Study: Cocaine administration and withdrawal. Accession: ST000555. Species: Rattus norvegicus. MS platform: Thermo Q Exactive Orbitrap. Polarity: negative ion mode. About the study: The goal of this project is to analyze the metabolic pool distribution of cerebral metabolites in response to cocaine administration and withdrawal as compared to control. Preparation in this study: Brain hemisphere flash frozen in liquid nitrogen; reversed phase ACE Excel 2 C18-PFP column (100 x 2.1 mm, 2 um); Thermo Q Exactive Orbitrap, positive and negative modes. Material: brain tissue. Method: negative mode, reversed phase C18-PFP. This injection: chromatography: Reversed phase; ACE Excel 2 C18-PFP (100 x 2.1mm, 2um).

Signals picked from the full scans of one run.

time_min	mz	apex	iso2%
5.45	285.3	6.9e4	-
5.46	281.3	1.8e8	2
5.46	562.9	1.3e8	5
5.46	326.9	3.1e6	-
5.46	586.7	1.5e6	-
5.46	562.0	1.1e7	-
5.46	637.5	1.3e5	-
5.46	928.5	1.2e5	-
5.46	619.2	6.6e4	-
5.47	550.4	1.2e6	-
5.47	499.3	9.9e5	-
5.47	355.4	2.4e5	-
5.47	686.0	9.6e4	-
5.47	948.5	8.5e4	-
5.48	551.0	5.8e6	8
5.48	640.4	2.9e6	8
5.48	498.3	1.6e6	-
5.48	613.0	2.9e6	-
5.48	612.0	1.5e6	-
5.48	663.0	9.5e5	16
5.48	662.3	4.4e5	-
5.48	424.3	9.1e4	-
5.49	331.3	2.8e7	4
5.49	474.3	9.2e5	-
5.49	255.3	7.9e5	-
5.49	600.9	7.6e5	-
5.49	376.6	2.6e5	-
5.49	299.3	1.6e5	-
5.49	301.5	1.2e5	-
5.49	229.3	8.5e4	-
5.49	378.0	6.5e4	-
5.50	302.5	1.5e5	-
5.50	335.2	1.1e5	-
5.50	247.2	1.0e5	-
5.50	223.2	7.0e4	-
5.50	253.3	2.5e5	-
5.50	248.3	1.8e5	-
5.51	269.3	3.5e7	2
5.51	319.3	1.4e6	8
5.51	314.9	4.0e5	-
5.51	588.9	3.6e5	-
5.51	345.5	1.7e5	-
5.51	831.6	1.1e5	-
5.51	901.7	7.8e4	-
5.52	538.9	2.4e6	7
5.52	450.3	2.1e6	5
5.52	576.8	1.3e6	-
5.52	205.2	9.5e5	1
5.52	900.9	2.8e5	-
5.52	352.9	2.3e5	16
5.52	575.7	6.8e4	-
5.52	927.0	6.8e4	-
5.52	951.0	6.8e4	-
5.52	307.3	1.3e7	3
5.52	614.9	3.0e5	-
5.52	339.3	1.6e5	-
5.52	237.3	8.3e4	-
5.52	340.5	7.7e4	-
5.53	476.3	7.4e5	7
5.53	873.3	2.8e5	-
5.53	644.6	1.5e5	-
5.53	886.8	1.3e5	-
5.53	402.4	7.6e4	-
5.53	368.3	7.4e4	-
5.53	927.4	7.2e4	-
5.53	380.5	6.9e4	-
5.54	357.3	1.6e6	5
5.54	871.4	2.9e5	-
5.54	888.2	1.0e5	26
5.54	435.4	9.9e4	-
5.54	603.0	1.3e5	-
5.55	295.3	1.5e7	3
5.55	341.0	1.8e5	-
5.55	886.4	6.6e4	-
5.56	591.0	3.4e5	-
5.56	887.2	1.8e5	-
5.56	645.7	1.2e5	-
5.56	599.4	8.1e4	-
5.56	500.3	2.4e6	6
5.56	646.6	3.2e5	-
5.56	428.4	9.3e4	-
5.56	394.4	7.5e4	-
5.57	316.6	1.4e6	-
5.57	614.2	9.4e5	-
5.57	363.2	3.4e5	-
5.57	613.4	3.2e5	-
5.57	318.6	4.9e7	2
5.57	317.6	9.6e6	-
5.57	637.4	3.2e6	7
5.57	364.3	7.7e5	-
5.57	601.4	5.9e5	-
5.57	315.5	1.5e5	-
5.57	650.4	8.8e4	-
5.58	602.4	3.6e6	11
5.58	476.3	3.1e6	-
5.58	333.3	7.3e5	6
5.58	578.9	2.4e5	-
5.59	897.4	1.7e5	-
5.59	321.5	1.0e5	-
5.59	976.2	6.7e4	-
